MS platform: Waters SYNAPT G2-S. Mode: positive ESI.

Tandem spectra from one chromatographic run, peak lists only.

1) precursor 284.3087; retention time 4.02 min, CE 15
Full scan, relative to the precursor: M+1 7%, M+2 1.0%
peaks <- data.frame(peak_mz = c(61.918, 73.990, 80.914, 88.070, 99.914, 100.953, 114.089, 135.068, 138.089, 143.039, 143.046, 151.007, 160.063, 185.058, 204.927, 248.230, 263.915, 284.309),
  height = c(10, 6, 10, 5, 5, 7, 5, 13, 5, 5, 5, 8, 4, 7, 11, 6, 8, 100))

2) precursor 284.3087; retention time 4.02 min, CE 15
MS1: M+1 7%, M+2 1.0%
peaks <- data.frame(peak_mz = c(110.863, 123.958, 148.110, 151.041, 151.080, 157.052, 165.106, 166.060, 170.105, 178.951, 201.080, 221.005, 224.186, 245.131, 250.949, 255.107, 268.976, 284.309),
  height = c(6, 5, 3, 3, 6, 3, 9, 6, 3, 3, 6, 3, 6, 7, 3, 8, 5, 100))

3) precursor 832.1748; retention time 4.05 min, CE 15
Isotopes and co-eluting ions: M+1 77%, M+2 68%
peaks <- data.frame(peak_mz = c(147.054, 207.017, 208.015, 221.068, 266.978, 267.979, 281.027, 282.029, 340.992, 341.992, 355.043, 356.043, 357.037, 415.004, 416.006, 429.052, 525.266, 740.103),
  height = c(24, 24, 11, 52, 49, 11, 65, 33, 34, 9, 100, 26, 12, 15, 8, 12, 9, 8))

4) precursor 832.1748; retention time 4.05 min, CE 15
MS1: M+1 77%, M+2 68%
peaks <- data.frame(peak_mz = c(147.055, 207.017, 221.063, 221.068, 222.066, 266.974, 266.981, 281.030, 282.032, 283.023, 340.987, 355.042, 356.041, 357.038, 401.944, 415.007, 429.053, 832.175),
  height = c(16, 9, 15, 16, 10, 10, 9, 58, 10, 7, 11, 100, 11, 14, 5, 10, 9, 29))

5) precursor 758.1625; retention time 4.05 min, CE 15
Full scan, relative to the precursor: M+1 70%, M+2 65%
peaks <- data.frame(peak_mz = c(147.054, 207.019, 221.068, 266.977, 281.030, 282.030, 283.028, 324.960, 326.939, 340.992, 342.990, 355.039, 415.004, 429.055, 430.054, 473.443, 758.153, 758.167),
  height = c(15, 8, 30, 17, 100, 15, 20, 17, 12, 49, 7, 13, 11, 18, 12, 8, 14, 15))

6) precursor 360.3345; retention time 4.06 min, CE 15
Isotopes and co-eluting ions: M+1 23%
peaks <- data.frame(peak_mz = c(91.048, 268.279, 269.282, 269.289, 360.334),
  height = c(16, 49, 8, 2, 100))

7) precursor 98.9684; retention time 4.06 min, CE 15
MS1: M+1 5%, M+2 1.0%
peaks <- data.frame(peak_mz = c(53.000, 91.209),
  height = c(100, 89))

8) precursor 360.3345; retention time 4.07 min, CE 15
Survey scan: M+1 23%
peaks <- data.frame(peak_mz = c(91.047, 268.279, 269.283, 360.334),
  height = c(12, 40, 12, 100))

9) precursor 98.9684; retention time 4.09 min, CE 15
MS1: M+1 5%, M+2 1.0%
peaks <- data.frame(peak_mz = c(57.172),
  height = c(100))

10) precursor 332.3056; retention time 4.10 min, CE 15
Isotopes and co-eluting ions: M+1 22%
peaks <- data.frame(peak_mz = c(91.048, 240.250, 241.254, 332.305),
  height = c(20, 50, 8, 100))

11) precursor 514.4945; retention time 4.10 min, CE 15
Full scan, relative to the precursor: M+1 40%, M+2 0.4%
peaks <- data.frame(peak_mz = c(91.049, 155.070, 240.249, 268.281, 322.358, 347.126, 422.438, 423.439, 424.449, 514.494),
  height = c(7, 3, 20, 4, 2, 4, 45, 14, 2, 100))

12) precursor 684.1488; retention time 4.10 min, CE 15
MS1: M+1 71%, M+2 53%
peaks <- data.frame(peak_mz = c(207.016, 221.066, 266.979, 281.031, 324.963, 340.992, 341.990, 342.990, 355.038, 355.048, 356.041, 357.050, 400.955, 401.955, 429.054, 430.058, 431.055, 684.146),
  height = c(25, 32, 24, 15, 10, 100, 12, 28, 32, 13, 25, 9, 19, 10, 36, 25, 21, 22))

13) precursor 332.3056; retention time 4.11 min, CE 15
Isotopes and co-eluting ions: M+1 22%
peaks <- data.frame(peak_mz = c(91.048, 240.251, 241.253, 332.306),
  height = c(18, 47, 8, 100))

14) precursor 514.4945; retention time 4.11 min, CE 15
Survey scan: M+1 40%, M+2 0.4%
peaks <- data.frame(peak_mz = c(212.220, 226.233, 240.250, 241.254, 243.084, 331.112, 397.891, 422.440, 423.442, 424.439, 514.494),
  height = c(2, 2, 20, 8, 2, 2, 2, 38, 17, 2, 100))

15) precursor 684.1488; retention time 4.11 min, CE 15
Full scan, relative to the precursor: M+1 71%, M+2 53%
peaks <- data.frame(peak_mz = c(147.055, 207.016, 221.068, 266.979, 281.025, 281.033, 324.960, 340.992, 341.991, 342.000, 342.995, 355.044, 356.041, 429.054, 430.054, 430.061, 431.054, 684.149),
  height = c(36, 44, 55, 42, 14, 21, 22, 100, 51, 13, 28, 46, 29, 90, 24, 13, 28, 18))

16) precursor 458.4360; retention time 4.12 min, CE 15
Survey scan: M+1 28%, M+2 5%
peaks <- data.frame(peak_mz = c(91.048, 95.055, 135.071, 212.221, 225.239, 290.959, 324.186, 353.911, 366.379, 367.388, 367.394, 397.033, 458.435),
  height = c(3, 4, 3, 14, 3, 4, 3, 4, 67, 19, 7, 3, 100))

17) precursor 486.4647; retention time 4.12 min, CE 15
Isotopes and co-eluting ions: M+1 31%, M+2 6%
peaks <- data.frame(peak_mz = c(59.064, 91.046, 111.898, 212.221, 227.095, 240.254, 241.257, 243.138, 271.309, 385.808, 394.410, 395.407, 396.415, 400.957, 412.093, 426.200, 471.388, 486.465),
  height = c(3, 2, 4, 13, 4, 18, 3, 3, 4, 3, 48, 6, 5, 3, 3, 5, 5, 100))

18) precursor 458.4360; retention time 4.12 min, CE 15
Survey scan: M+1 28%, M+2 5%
peaks <- data.frame(peak_mz = c(91.048, 198.208, 199.212, 212.221, 213.222, 334.901, 337.953, 366.379, 367.378, 367.387, 369.393, 458.437),
  height = c(3, 3, 3, 23, 5, 2, 3, 51, 3, 9, 2, 100))

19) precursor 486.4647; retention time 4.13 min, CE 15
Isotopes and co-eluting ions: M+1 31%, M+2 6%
peaks <- data.frame(peak_mz = c(58.062, 212.220, 240.251, 267.219, 296.066, 328.196, 333.175, 365.115, 371.132, 393.910, 394.410, 395.414, 398.419, 486.464),
  height = c(5, 8, 18, 4, 3, 4, 3, 4, 4, 3, 65, 11, 3, 100))

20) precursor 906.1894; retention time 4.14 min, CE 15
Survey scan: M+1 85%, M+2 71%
peaks <- data.frame(peak_mz = c(147.054, 207.016, 221.069, 266.979, 281.027, 288.222, 340.992, 341.992, 342.990, 355.041, 355.048, 356.039, 357.038, 400.955, 429.055, 430.055, 886.413, 906.189),
  height = c(34, 21, 61, 21, 59, 15, 100, 29, 33, 81, 33, 21, 34, 22, 79, 56, 15, 26))

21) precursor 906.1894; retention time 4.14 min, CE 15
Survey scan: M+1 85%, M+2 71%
peaks <- data.frame(peak_mz = c(147.054, 207.015, 221.068, 222.065, 261.807, 266.981, 281.029, 340.990, 341.992, 342.993, 355.042, 356.044, 429.057, 430.054, 431.054, 873.150, 906.181, 906.201),
  height = c(29, 13, 62, 15, 13, 18, 86, 84, 29, 26, 88, 47, 100, 24, 24, 16, 19, 33))

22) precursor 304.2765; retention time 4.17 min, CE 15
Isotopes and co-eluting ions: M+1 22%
peaks <- data.frame(peak_mz = c(58.061, 91.047, 92.050, 165.068, 189.050, 212.221, 213.224, 262.912, 290.117, 304.276),
  height = c(6, 53, 3, 4, 3, 59, 10, 3, 3, 100))

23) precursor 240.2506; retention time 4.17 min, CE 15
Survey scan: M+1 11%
peaks <- data.frame(peak_mz = c(106.134, 118.909, 121.068, 122.061, 128.050, 140.136, 142.071, 156.069, 181.158, 184.050, 203.113, 240.247, 240.254),
  height = c(11, 7, 10, 25, 9, 8, 8, 7, 15, 7, 7, 100, 53))

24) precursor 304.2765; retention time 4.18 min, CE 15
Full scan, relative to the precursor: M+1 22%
peaks <- data.frame(peak_mz = c(91.047, 212.221, 213.223, 304.277),
  height = c(28, 63, 13, 100))

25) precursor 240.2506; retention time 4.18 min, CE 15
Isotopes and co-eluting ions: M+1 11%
peaks <- data.frame(peak_mz = c(74.918, 116.013, 122.991, 123.086, 129.058, 133.053, 151.114, 160.063, 178.955, 184.020, 196.097, 197.065, 221.148, 226.026, 240.249),
  height = c(8, 21, 7, 10, 8, 5, 15, 6, 7, 15, 11, 7, 9, 16, 100))

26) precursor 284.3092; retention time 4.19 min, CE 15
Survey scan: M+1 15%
peaks <- data.frame(peak_mz = c(82.872, 87.059, 93.975, 112.969, 124.150, 128.099, 138.114, 143.950, 166.074, 174.851, 184.176, 195.021, 196.093, 213.122, 225.839, 244.306, 249.095, 284.309),
  height = c(6, 6, 10, 6, 11, 7, 6, 6, 9, 6, 6, 6, 7, 6, 6, 9, 8, 100))

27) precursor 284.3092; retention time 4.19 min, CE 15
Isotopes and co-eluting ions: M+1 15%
peaks <- data.frame(peak_mz = c(77.091, 109.068, 112.982, 131.008, 136.056, 137.087, 163.079, 167.068, 170.083, 173.118, 180.073, 186.961, 202.092, 240.220, 256.118, 257.127, 269.125, 284.309),
  height = c(4, 5, 12, 4, 6, 4, 6, 7, 6, 8, 7, 7, 7, 15, 7, 7, 6, 100))

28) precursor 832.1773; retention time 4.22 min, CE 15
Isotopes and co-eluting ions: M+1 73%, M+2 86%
peaks <- data.frame(peak_mz = c(147.054, 207.017, 221.067, 222.069, 266.978, 281.030, 282.028, 282.047, 340.989, 355.042, 356.043, 357.043, 400.953, 414.998, 415.011, 430.064, 503.074, 832.174),
  height = c(25, 27, 75, 10, 17, 93, 23, 12, 24, 100, 43, 12, 10, 10, 23, 10, 13, 47))

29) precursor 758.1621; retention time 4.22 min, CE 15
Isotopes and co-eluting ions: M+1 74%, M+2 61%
peaks <- data.frame(peak_mz = c(147.054, 149.032, 207.018, 221.067, 266.979, 281.029, 282.030, 283.022, 284.027, 326.943, 340.990, 341.985, 341.993, 355.039, 415.002, 429.055, 503.065, 758.160),
  height = c(25, 12, 21, 40, 19, 100, 22, 13, 13, 28, 59, 14, 14, 18, 16, 19, 12, 48))

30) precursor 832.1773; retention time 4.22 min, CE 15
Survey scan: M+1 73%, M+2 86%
peaks <- data.frame(peak_mz = c(147.055, 207.017, 221.066, 266.979, 267.977, 281.029, 283.030, 326.947, 340.992, 355.038, 355.045, 356.043, 357.040, 400.960, 415.008, 429.055, 503.062, 832.187),
  height = c(25, 13, 100, 32, 24, 71, 13, 12, 32, 34, 98, 20, 20, 20, 28, 25, 17, 27))
